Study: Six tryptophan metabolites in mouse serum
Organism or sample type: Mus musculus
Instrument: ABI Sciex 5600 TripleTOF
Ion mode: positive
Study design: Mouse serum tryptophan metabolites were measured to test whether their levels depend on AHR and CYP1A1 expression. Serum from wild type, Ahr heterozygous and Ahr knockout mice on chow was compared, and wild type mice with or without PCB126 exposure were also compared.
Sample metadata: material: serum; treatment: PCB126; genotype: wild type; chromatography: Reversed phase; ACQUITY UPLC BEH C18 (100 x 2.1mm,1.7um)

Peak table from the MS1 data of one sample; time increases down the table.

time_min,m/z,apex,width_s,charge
8.67,301.0719,2.2e3,10,-
9.03,480.2781,2.6e3,12,1
9.03,516.2988,2.5e3,10,1
9.39,853.9697,4.0e3,12,-
9.39,854.0951,3.8e3,12,-
9.39,759.3069,2.8e3,12,-
9.39,975.9641,2.6e3,12,-
9.43,854.2205,3.4e3,12,-
9.43,853.8450,3.3e3,12,2
9.43,759.1966,2.8e3,12,-
9.43,975.8206,2.6e3,12,-
9.43,976.1085,2.3e3,12,-
9.66,369.1506,2.6e3,7,-
9.70,283.1520,3.6e3,10,1
9.86,283.1512,3.7e3,10,1
9.90,199.1326,1.2e4,12,-
9.90,239.1249,9.3e3,7,-
9.90,311.0817,6.6e3,7,-
9.90,153.1268,2.8e3,7,-
10.10,213.1092,1.7e4,10,1
10.22,211.1329,4.8e3,10,-
10.22,233.1145,3.6e3,12,-
10.26,929.9707,7.0e3,10,1
10.26,930.0704,6.7e3,10,2
10.26,972.1447,4.1e3,10,-
10.26,246.2422,4.1e3,7,-
10.26,972.0350,3.0e3,7,3
10.26,972.4804,2.9e3,7,-
10.26,971.9238,2.8e3,10,3
10.30,930.2701,1.7e4,10,-
10.30,930.3707,1.5e4,10,-
10.30,930.1702,1.4e4,10,-
10.30,930.4702,1.3e4,10,-
10.30,845.7927,9.5e3,10,-
10.30,845.8818,8.8e3,10,-
10.30,845.9736,8.3e3,10,-
10.30,930.6711,7.8e3,10,1
10.30,930.7700,6.6e3,10,1
10.30,846.0651,6.1e3,10,-
10.30,845.6994,6.0e3,10,-
10.30,845.6093,6.0e3,10,-
10.30,846.1569,4.1e3,10,-
10.30,845.5183,3.6e3,10,-
10.30,775.4797,2.9e3,10,-
10.30,930.8713,2.9e3,10,1
10.30,775.3942,2.6e3,10,-
10.30,846.2470,2.5e3,10,-
10.30,775.3102,2.5e3,10,-
10.30,932.3675,2.5e3,10,1
10.38,369.3514,2.4e3,62,-
10.42,266.1728,9.0e3,7,-
10.42,226.1800,4.7e3,7,-
10.42,244.1911,3.3e3,7,-
10.46,383.1682,3.3e3,10,-
10.57,970.3659,4.5e4,10,-
10.57,970.2551,4.1e4,10,-
10.57,970.4774,3.5e4,10,-
10.57,970.7008,3.4e4,10,-
10.57,970.5887,3.2e4,10,-
10.57,970.8118,2.8e4,14,1
10.57,970.9239,2.1e4,10,1
10.57,971.0357,1.2e4,10,1
10.57,873.5324,1.0e4,10,-
10.57,873.4318,9.7e3,10,-
10.57,873.6322,9.7e3,10,-
10.57,873.3315,6.9e3,12,2
10.57,969.9209,4.9e3,10,-
10.57,873.9339,4.4e3,17,-
10.57,873.2326,4.2e3,10,2
10.57,972.4791,3.9e3,10,3
10.57,974.9197,3.1e3,10,3
10.57,972.2606,3.1e3,10,3
10.57,875.8318,2.8e3,10,-
10.57,974.6949,2.8e3,21,3
10.57,972.3692,2.8e3,10,3
10.57,974.8057,2.7e3,19,3
10.57,875.6316,2.7e3,12,-
10.57,875.7319,2.6e3,14,-
10.57,988.3741,2.5e3,7,-
10.57,875.5298,2.4e3,10,2
10.57,988.4847,2.2e3,10,-
10.61,970.0339,8.4e3,12,-
10.61,970.1448,8.4e3,12,1
10.61,956.3596,3.6e3,10,-
10.61,956.1379,3.4e3,10,3
10.65,948.3566,1.2e4,7,-
10.65,948.1343,1.1e4,7,3
10.65,948.2462,9.4e3,7,3
10.65,948.6924,6.7e3,7,-
10.65,383.1671,2.5e3,12,-
10.73,968.4763,2.5e4,7,-
10.73,968.5864,2.3e4,10,-
10.73,968.3649,1.7e4,12,3
10.73,968.8100,1.6e4,10,-
10.73,968.9210,1.3e4,12,-
10.73,871.9299,8.3e3,7,-
10.73,871.7284,7.5e3,7,-
10.73,871.8294,7.2e3,7,-
10.73,969.1411,6.4e3,10,-
10.73,871.6276,5.2e3,7,2
10.73,971.2514,4.5e3,10,-
10.73,871.5289,3.8e3,7,2
10.73,971.3639,3.3e3,10,-
10.73,872.2321,3.1e3,7,-
10.73,974.4702,3.1e3,10,-
10.73,971.4754,2.5e3,10,-
10.73,974.3611,2.5e3,21,-
10.77,968.2523,6.3e3,14,1
10.77,968.1411,5.1e3,17,-
11.01,982.0325,1.3e4,7,3
11.01,981.9211,1.3e4,10,3
11.01,981.8104,7.8e3,7,3
11.01,984.5888,3.7e3,7,1
11.01,981.6987,3.6e3,7,1
11.01,297.1677,3.3e3,10,-
11.01,988.2466,2.3e3,7,1
11.01,984.3621,2.2e3,7,3
11.05,277.1889,1.5e4,7,1
11.05,255.2070,7.0e3,7,-
11.05,397.1829,3.8e3,12,1
11.17,373.2742,2.0e4,7,1
11.17,355.2623,9.7e3,7,-
11.17,431.2758,4.1e3,7,1
11.17,391.2848,4.1e3,10,1
11.33,397.1834,3.0e3,12,-
11.60,391.2842,1.8e4,10,1
11.60,373.2740,1.3e4,7,-
11.60,355.2626,4.9e3,10,-
11.60,432.2801,2.6e3,7,-
11.64,397.1833,3.5e3,7,-
11.76,250.1781,1.1e4,12,1
11.76,228.1960,7.6e3,12,1
11.84,411.1993,3.6e3,10,1
11.84,389.2169,2.3e3,7,-
12.08,411.1990,3.4e4,7,1
12.08,389.2171,2.0e4,7,-
12.08,406.2434,4.4e3,7,-
12.08,371.2067,3.1e3,7,-
12.12,274.2738,5.3e4,7,1
12.16,407.2791,7.5e3,14,-
12.20,512.3347,5.6e3,10,1
12.20,534.3157,3.2e3,10,-
12.32,309.1310,1.3e4,10,-
12.32,353.1933,3.3e3,7,-
12.32,331.2111,2.7e3,14,-
12.36,353.1567,4.1e3,10,1
12.36,392.2290,2.4e3,14,-
12.40,425.2146,5.7e4,10,1
12.40,403.2329,3.7e4,10,-
12.40,373.2738,1.3e4,7,1
12.40,355.2633,1.2e4,7,-
12.40,420.2591,9.5e3,10,-
12.40,385.2228,9.0e3,10,-
12.40,397.1829,6.3e3,10,1
12.40,441.2094,4.2e3,10,1
12.40,436.2540,2.7e3,14,-
12.40,291.1562,2.3e3,10,-
12.51,357.2786,5.7e3,7,-
12.51,409.1617,5.5e3,7,-
12.67,439.2287,2.5e4,7,-
12.67,417.2472,1.7e4,10,1
12.67,434.2743,4.9e3,7,-
12.75,367.2090,4.3e3,12,-
12.75,345.2264,2.8e3,7,-
12.75,370.2959,2.6e3,10,-
12.83,437.1932,2.6e4,10,-
12.83,241.1795,2.5e3,10,-
12.87,339.2145,5.7e3,10,-
12.91,378.2410,1.5e4,7,-
12.91,241.1410,2.7e3,10,-
12.95,431.2636,1.8e4,10,1
12.95,350.2542,2.8e3,14,1
13.03,366.2396,2.9e3,7,-
13.11,415.2111,1.9e5,7,1
13.11,437.1932,1.2e5,7,1
13.11,851.3962,2.4e4,12,-
13.15,432.2380,4.6e4,7,1
13.15,460.2687,2.3e4,10,1
13.15,453.1666,6.6e3,10,-
13.15,302.3043,3.5e3,12,-
13.19,195.1010,3.2e3,12,-
13.19,337.2342,3.2e3,19,-
13.19,588.3667,2.9e3,7,1
13.23,463.3083,3.5e3,12,-
13.23,516.3075,3.3e3,14,-
13.27,764.5224,2.6e3,24,-
13.31,492.3076,7.3e3,10,1
13.31,705.5543,3.2e3,45,1
13.35,369.3516,9.3e4,78,1
13.35,732.5522,9.6e3,48,-
13.35,337.1039,7.6e3,7,-
13.35,449.3304,2.2e3,14,-
13.35,385.2353,2.2e3,7,-
13.39,771.5726,6.0e3,48,-
13.39,795.5729,3.4e3,45,-
13.39,452.3138,3.3e3,12,-
13.43,380.2560,7.2e4,7,1
13.43,745.5560,1.3e4,48,-
13.46,400.3421,1.1e5,10,-
13.46,357.2781,9.5e3,12,-
13.46,445.3677,2.7e3,24,-
13.50,468.3085,2.7e5,10,1
13.50,490.2901,3.1e4,14,-
13.50,476.2781,9.1e3,10,1
13.54,542.3233,1.1e6,10,1
13.54,564.3055,1.1e5,10,1
13.54,500.2765,7.6e4,7,1
13.54,524.2772,4.7e3,10,-
13.58,566.3213,1.8e4,10,-
13.58,530.3238,5.0e3,17,-
13.58,816.5732,4.4e3,33,-
13.58,935.5287,4.1e3,31,-
13.58,746.5596,4.1e3,43,-
13.58,430.8901,4.0e3,7,-
13.58,824.5719,3.4e3,33,1
13.58,850.5781,3.4e3,24,1
13.58,740.4335,3.3e3,29,1
13.58,878.5380,3.2e3,17,1
13.58,524.3694,3.2e3,40,-
13.58,798.5629,2.8e3,31,-
13.58,800.5770,2.8e3,29,-
13.58,752.5563,2.6e3,24,-
13.58,844.5412,2.3e3,24,-
13.58,826.5364,2.3e3,31,-
13.62,518.3239,1.7e5,12,1
13.62,756.5532,1.7e5,38,1
13.62,806.5678,4.1e4,45,1
13.62,540.3059,3.2e4,12,1
13.62,744.5532,2.8e4,45,-
13.62,382.2718,2.5e4,7,1
13.62,782.5687,2.2e4,45,1
13.62,804.5530,2.1e4,50,1
13.62,731.6047,1.2e4,43,1
13.62,792.5787,1.2e4,40,-
13.62,766.5729,1.1e4,36,1
13.62,770.5684,1.1e4,48,-
13.62,772.5495,8.7e3,26,1
13.62,794.5693,7.1e3,43,-
13.62,830.5670,6.7e3,50,1
13.62,522.3531,6.3e3,14,1
13.62,818.5859,5.7e3,43,1
13.62,774.5628,5.5e3,38,-
13.62,812.5413,5.1e3,21,1
13.62,726.4183,3.8e3,31,-
13.62,828.5488,3.8e3,36,-
13.62,733.5564,3.7e3,55,-
13.62,776.5778,2.5e3,43,-
13.66,512.3350,8.0e4,10,1
13.66,778.5368,2.6e4,36,1
13.66,790.5588,2.5e4,38,1
13.66,534.3158,7.7e3,7,-
13.66,833.5874,6.6e3,33,-
13.66,704.4122,2.9e3,24,1
13.66,788.5313,2.3e3,33,-
13.70,494.3231,8.5e5,7,1
13.70,516.3057,1.1e5,7,1
13.70,987.6409,4.4e4,12,-
13.70,452.2769,1.5e4,10,-
13.70,823.5579,2.5e3,31,-
13.70,789.5492,2.2e3,33,-
13.74,476.3132,3.9e3,12,-
13.74,676.4182,3.2e3,14,-
13.78,496.3380,2.5e4,24,1
13.78,780.5513,1.2e4,48,-
13.78,934.5278,7.6e3,31,-
13.78,793.5887,5.6e3,33,-
13.78,809.5841,5.3e3,45,-
13.78,385.2757,3.4e3,10,-
13.78,498.3531,2.7e3,14,-
13.78,754.5676,2.7e3,33,-
13.78,742.5756,2.4e3,40,-
13.82,289.1344,3.5e3,17,-
13.82,932.5082,3.0e3,19,-
13.82,846.5477,2.5e3,38,-
13.82,361.2743,2.3e3,17,-
13.86,526.2926,6.6e5,7,1
13.86,548.2738,4.0e4,7,1
13.86,313.6336,5.8e3,12,-
13.86,558.2960,4.7e3,17,-
13.86,637.3911,3.6e3,21,-
13.86,510.3528,3.0e3,24,-
13.86,817.5703,2.5e3,24,-
13.90,568.3392,2.5e6,7,1
13.90,590.3215,1.6e5,7,1
13.90,482.3237,1.4e5,10,-
13.90,671.4405,1.4e4,12,-
13.90,580.3601,5.7e3,19,-
13.90,952.5410,3.4e3,45,-
13.90,559.2906,2.2e3,24,-
13.94,544.3396,1.6e6,10,1
13.94,502.2930,2.4e5,10,1
13.94,478.2935,1.2e5,7,1
13.94,566.3208,8.2e4,10,1
13.94,560.3005,8.9e3,14,-
13.94,500.2758,6.7e3,17,-
13.94,820.4652,4.9e3,19,-
13.94,525.2814,3.2e3,36,-
13.98,520.3391,4.7e6,10,1
13.98,542.3223,1.6e5,12,1
13.98,518.6894,2.6e4,12,-
13.98,502.3280,8.0e3,19,-
13.98,536.3355,4.6e3,17,-
13.98,412.2109,3.9e3,21,-
13.98,532.3319,2.9e3,17,-
13.98,547.2998,2.9e3,14,-
14.02,548.3007,1.9e4,7,2
14.02,623.4400,1.6e4,19,1
14.02,539.3139,1.1e4,14,2
14.02,288.6337,1.0e4,14,-
14.02,279.6474,9.3e3,19,2
14.02,271.6592,5.2e3,19,-
14.02,806.4604,4.4e3,12,-
14.02,822.5374,2.8e3,12,-
14.02,916.5136,2.5e3,14,-
14.02,576.2530,2.2e3,12,-
14.06,805.5552,1.0e4,12,-
14.06,731.6061,9.3e3,10,-
14.06,650.4028,5.8e3,24,-
14.06,936.5418,4.0e3,14,-
14.06,850.5892,3.8e3,21,-
14.06,824.5717,3.7e3,10,-
14.06,903.5469,3.0e3,19,-
14.10,570.3546,2.3e5,7,1
14.10,528.3078,4.9e4,10,-
14.10,592.3349,3.6e4,7,-
14.10,778.5364,2.0e4,21,1
14.10,758.5592,1.5e4,24,-
14.10,580.3603,9.1e3,10,1
14.10,830.5656,6.2e3,21,-
14.10,636.3845,6.0e3,45,-
14.10,794.5599,4.8e3,21,-
14.10,846.5433,4.4e3,24,1
14.10,550.2864,4.3e3,10,-
14.10,814.5663,2.2e3,12,-
14.14,546.3539,1.1e5,10,-
14.14,508.3391,8.6e4,10,1
14.14,530.3193,1.3e4,10,-
14.14,594.3759,4.9e3,19,-
14.14,870.5450,3.6e3,26,-
14.18,496.3386,1.7e6,10,1
14.18,518.3213,1.4e5,12,1
14.18,240.0984,3.0e3,19,-
14.22,606.3783,3.2e3,26,-
14.22,586.3108,2.7e3,14,-
14.22,638.4014,2.2e3,17,-
14.26,780.5520,1.7e4,21,-
14.26,854.5659,1.2e4,21,-
14.26,818.5867,9.1e3,19,1
14.26,902.5345,4.8e3,10,-
14.26,856.5723,3.7e3,19,-
14.26,658.3697,3.0e3,14,-
14.26,935.5287,2.7e3,38,-
14.26,810.5810,2.4e3,17,-
14.30,546.3541,1.1e6,7,1
14.30,568.3363,1.0e5,7,1
14.30,806.5676,5.3e4,21,1
14.30,504.3076,3.8e4,12,1
14.30,832.5828,2.0e4,26,-
14.30,292.6549,6.9e3,19,-
14.30,676.4169,5.6e3,24,1
14.30,701.5570,4.2e3,19,1
14.30,776.5746,3.7e3,14,-
14.34,772.5521,3.9e3,19,-
14.34,562.3501,3.6e3,12,-
14.34,798.5594,3.0e3,17,-
14.38,454.2921,7.0e4,10,-
14.38,516.3142,2.9e3,21,-
14.41,496.3385,4.8e6,10,1
14.41,991.6717,2.9e6,10,1
14.41,518.3211,1.9e5,12,1
14.41,494.7651,3.5e4,14,-
14.41,524.2995,2.2e4,14,-
14.41,478.3288,2.0e4,14,-
14.41,527.3215,1.0e4,14,-
14.41,534.2920,2.4e3,24,-
14.45,522.3550,2.6e5,10,1
14.45,599.4381,1.8e4,12,-
14.45,267.6466,9.1e3,12,-
14.49,399.2503,9.0e3,12,-
14.53,828.5482,1.8e4,17,1
14.53,781.5574,9.9e3,52,-
14.53,778.5364,9.9e3,17,-
14.53,854.5669,8.7e3,12,1
14.53,791.5624,8.6e3,10,-
14.53,596.3689,6.4e3,12,-
14.53,822.5552,6.0e3,10,-
14.53,793.5740,3.7e3,19,-
14.53,871.5489,3.2e3,24,1
14.53,840.5732,3.1e3,24,-
14.53,548.3618,2.7e3,10,-
14.57,546.3534,3.4e4,7,-
14.57,819.5886,3.7e3,17,-
14.65,522.3544,2.4e6,12,1
14.65,544.3370,1.7e5,12,1
14.65,480.3082,6.6e4,10,1
14.65,550.3158,2.3e4,7,2
14.65,520.6989,1.6e4,7,-
14.65,541.3289,1.4e4,10,-
14.65,289.6412,1.3e4,12,2
14.65,290.6396,4.8e3,12,-
